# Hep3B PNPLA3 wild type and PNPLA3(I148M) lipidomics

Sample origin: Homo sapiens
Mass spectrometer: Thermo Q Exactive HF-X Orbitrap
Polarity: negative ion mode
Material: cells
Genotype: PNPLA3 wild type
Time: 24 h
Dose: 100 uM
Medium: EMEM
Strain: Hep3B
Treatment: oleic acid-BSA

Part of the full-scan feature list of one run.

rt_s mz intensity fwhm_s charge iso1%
657 714.564 1.9e5 8 - -
657 839.565 1.6e5 8 - -
658 776.921 1.5e5 4 - -
659 912.567 3.9e5 8 - -
659 1479.109 1.2e5 6 1 128
659 1491.088 1.1e5 7 - -
660 1588.054 1.6e5 4 1 104
661 795.013 3.4e5 5 - -
661 685.482 1.7e5 13 - -
661 244.985 9.1e4 8 - -
662 918.481 2.8e5 8 - -
662 782.114 2.8e5 7 - -
663 1570.083 3.6e5 6 1 116
663 907.508 1.7e5 14 - -
663 720.498 2.8e5 10 - -
664 771.271 2.4e5 15 - -
664 302.828 1.6e5 21 - -
665 778.635 1.6e5 10 - -
665 483.442 1.0e5 8 - -
666 722.536 3.2e5 10 - -
666 206.640 1.5e5 6 - -
667 761.581 2.9e5 10 - -
667 777.942 2.7e5 5 - -
667 1587.130 2.3e5 10 - -
667 802.971 2.2e5 5 - -
667 793.534 2.0e5 14 - -
667 747.618 1.8e5 7 - -
667 828.614 1.7e5 4 - -
668 746.515 3.8e5 6 - -
668 1608.120 2.6e5 10 1 82
668 302.833 1.6e5 20 - -
668 206.645 1.0e5 4 - -
669 825.566 1.9e5 9 - -
669 1576.077 1.9e5 7 1 125
669 782.533 1.6e5 4 - -
669 761.533 3.9e5 9 - -
669 776.653 3.6e5 17 2 60
669 783.904 1.9e5 12 - -
669 890.525 1.7e5 8 - -
669 777.927 1.2e5 6 - -
670 776.961 3.4e5 12 1 45
670 776.413 2.8e5 17 1 50
670 1420.039 2.1e5 9 1 99
670 912.522 1.9e5 18 - -
671 836.582 1.2e5 7 - -
672 873.551 1.9e5 17 - -
673 793.561 1.8e5 10 - -
673 1603.088 1.7e5 10 - -
674 802.145 2.5e5 14 1 68
674 325.184 1.0e5 4 - -
675 1566.074 3.1e5 4 1 80
676 1592.090 3.7e5 5 1 135
676 920.565 3.6e5 14 1 80
676 795.978 2.5e5 20 - -
676 932.518 2.3e5 13 - -
676 856.512 2.0e5 8 - -
676 1562.128 3.4e5 16 - -
676 929.540 2.7e5 5 - -
676 1619.111 2.6e5 8 1 99
677 689.561 3.3e5 8 1 50
677 1601.063 2.4e5 14 1 122
677 1446.053 2.2e5 13 - -
678 738.869 3.8e5 4 - -
678 1575.045 2.0e5 5 - -
679 868.466 2.7e5 4 - -
679 522.489 2.2e5 5 - -
680 732.696 3.6e5 7 - -
680 744.391 3.5e5 6 - -
680 1454.021 2.6e5 5 1 120
680 809.227 2.6e5 20 - -
680 200.640 1.9e5 18 - -
681 1572.099 2.7e5 3 1 97
683 1625.062 3.8e5 3 1 81
683 1527.044 3.2e5 10 - -
683 302.833 2.3e5 10 - -
683 1617.094 3.5e5 4 1 96
683 899.567 3.3e5 5 - -
683 221.639 2.4e5 6 - -
684 747.617 3.1e5 32 - -
684 221.394 2.7e5 6 - -
684 232.931 2.5e5 7 - -
684 771.737 2.5e5 10 - -
685 1634.073 3.8e5 5 1 104
685 221.387 3.5e5 7 - -
685 765.905 2.7e5 10 - -
685 325.184 2.3e5 11 - -
686 894.482 3.6e5 14 1 67
686 825.564 2.9e5 9 - -
686 302.829 2.4e5 19 - -
686 848.488 2.2e5 8 - -
687 1552.049 3.5e5 4 1 80
687 1670.131 2.5e5 5 - -
687 848.545 2.3e5 11 1 76
688 900.498 1.6e5 8 - -
688 222.878 1.6e5 3 - -
689 1481.040 2.7e5 4 - -
689 1557.070 2.5e5 4 - -
689 1545.090 1.6e5 8 - -
689 1551.109 1.3e5 4 - -
690 815.507 3.3e5 10 1 46
